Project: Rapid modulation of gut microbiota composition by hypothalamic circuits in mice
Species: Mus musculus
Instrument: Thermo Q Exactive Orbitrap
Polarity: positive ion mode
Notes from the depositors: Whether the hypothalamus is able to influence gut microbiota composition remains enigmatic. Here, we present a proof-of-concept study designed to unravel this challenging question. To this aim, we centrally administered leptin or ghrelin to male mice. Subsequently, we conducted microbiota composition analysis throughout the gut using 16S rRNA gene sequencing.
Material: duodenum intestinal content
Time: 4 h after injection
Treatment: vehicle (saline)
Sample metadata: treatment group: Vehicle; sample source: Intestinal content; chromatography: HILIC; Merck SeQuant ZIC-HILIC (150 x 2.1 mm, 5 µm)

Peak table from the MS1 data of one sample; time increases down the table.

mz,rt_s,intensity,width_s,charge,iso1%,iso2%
158.1540,1304,3.6e4,35,-,-,-
83.0807,1307,1.3e5,26,-,-,-
114.0990,1307,9.7e4,23,-,-,-
73.0842,1307,8.0e4,16,-,-,-
114.0553,1307,7.5e4,138,-,-,-
174.0848,1307,4.4e4,13,-,-,-
90.0943,1307,3.8e4,32,-,-,-
79.9898,1317,5.1e5,19,-,-,-
150.0583,1326,1.1e6,13,-,-,-
89.1073,1326,8.3e5,13,-,-,-
160.0756,1333,1.8e5,35,-,-,-
376.3414,1333,3.9e4,504,-,-,-
115.0695,1336,1.8e6,164,-,-,-
88.0757,1336,9.0e5,84,-,-,-
130.1591,1336,8.3e5,45,-,-,-
79.9898,1336,5.4e5,29,-,-,-
114.0622,1336,2.8e5,61,-,-,-
206.0552,1336,7.4e4,215,-,-,-
166.0724,1336,3.7e4,443,-,-,-
142.9385,1339,3.9e4,241,-,-,-
141.1134,1343,4.9e5,61,-,-,-
174.1349,1343,1.4e5,19,-,-,-
183.9888,1343,7.0e4,161,-,-,-
110.0600,1346,1.1e5,68,-,-,-
223.9616,1346,3.8e4,308,-,-,-
137.0458,1349,1.4e6,58,-,-,-
197.0008,1349,4.4e5,529,-,-,-
114.0343,1349,9.0e4,42,-,-,-
154.9901,1349,6.1e4,167,-,-,-
295.2264,1349,3.6e4,141,-,-,-
83.0399,1352,1.3e5,55,-,-,-
209.9459,1362,1.5e5,363,-,-,-
610.5403,1362,9.0e4,520,-,-,-
83.0807,1365,1.3e5,74,-,-,-
114.0989,1365,9.0e4,74,-,-,-
195.0055,1365,3.8e4,93,-,-,-
198.0042,1365,3.6e4,77,-,-,-
182.9851,1372,1.4e6,706,-,-,-
141.9582,1372,7.4e4,376,-,-,-
89.0791,1372,4.8e4,177,-,-,-
199.9172,1372,4.2e4,174,-,-,-
174.9533,1372,3.5e4,135,-,-,-
114.0622,1375,2.5e5,67,-,-,-
90.9766,1375,1.3e5,327,-,-,-
81.0424,1375,9.6e4,99,-,-,-
239.6419,1375,5.4e4,19,-,-,-
104.0706,1378,1.5e6,77,-,-,-
122.0844,1378,1.0e6,13,-,-,-
124.1001,1378,9.0e5,13,-,-,-
86.0964,1378,7.1e5,13,-,-,-
91.0583,1378,4.7e5,13,1,12,-
156.0720,1378,4.5e5,13,-,-,-
167.0895,1378,4.3e5,13,-,-,-
94.0621,1378,3.1e5,13,-,-,-
89.1073,1378,1.8e5,13,-,-,-
133.0316,1378,1.7e5,13,-,-,-
162.0760,1378,1.4e5,16,-,-,-
152.0540,1378,8.3e4,16,-,-,-
180.0868,1378,7.1e4,19,-,-,-
164.1070,1378,3.8e4,523,-,-,-
77.0427,1378,3.6e4,29,-,-,-
228.1283,1378,3.5e4,51,-,-,-
81.0644,1381,4.0e4,145,-,-,-
123.0997,1384,3.8e4,144,-,-,-
110.0600,1388,1.4e5,16,-,-,-
175.9542,1388,7.1e4,286,-,-,-
74.0601,1391,1.7e6,147,-,-,-
91.0947,1391,9.3e5,13,-,-,-
60.0811,1391,3.9e5,443,-,-,-
76.0757,1391,3.7e5,189,-,-,-
121.0648,1391,3.6e5,77,1,10,-
96.0444,1391,2.0e5,475,-,-,-
118.0661,1391,1.6e5,13,-,-,-
90.0938,1391,1.0e5,16,-,-,-
139.0946,1391,6.7e4,16,-,-,-
114.1276,1391,6.3e4,19,-,-,-
179.1178,1391,4.2e4,331,-,-,-
110.0600,1397,1.2e5,38,-,-,-
105.0699,1407,4.5e4,228,-,-,-
114.0334,1410,8.6e4,58,-,-,-
158.9640,1410,6.6e4,247,-,-,-
154.0723,1413,3.6e4,74,-,-,-
114.0628,1423,2.3e5,54,-,-,-
141.1134,1429,5.2e5,58,-,-,-
199.0011,1429,2.4e5,38,-,-,-
186.9809,1429,2.1e5,51,-,-,-
201.9756,1429,1.8e5,58,-,-,-
168.1230,1429,1.6e5,484,-,-,-
200.9966,1429,8.6e4,51,-,-,-
228.0073,1429,7.6e4,74,-,-,-
638.5716,1429,7.1e4,558,-,-,-
203.9710,1429,6.6e4,70,-,-,-
215.9837,1429,5.9e4,48,-,-,-
211.9463,1429,3.9e4,38,-,-,-
76.0393,1432,1.3e6,186,-,-,-
104.0706,1432,9.0e5,35,-,-,-
226.0119,1432,2.0e5,74,-,-,-
151.0964,1432,1.7e5,664,-,-,-
181.0143,1432,9.8e4,54,-,-,-
114.0990,1432,8.3e4,32,-,-,-
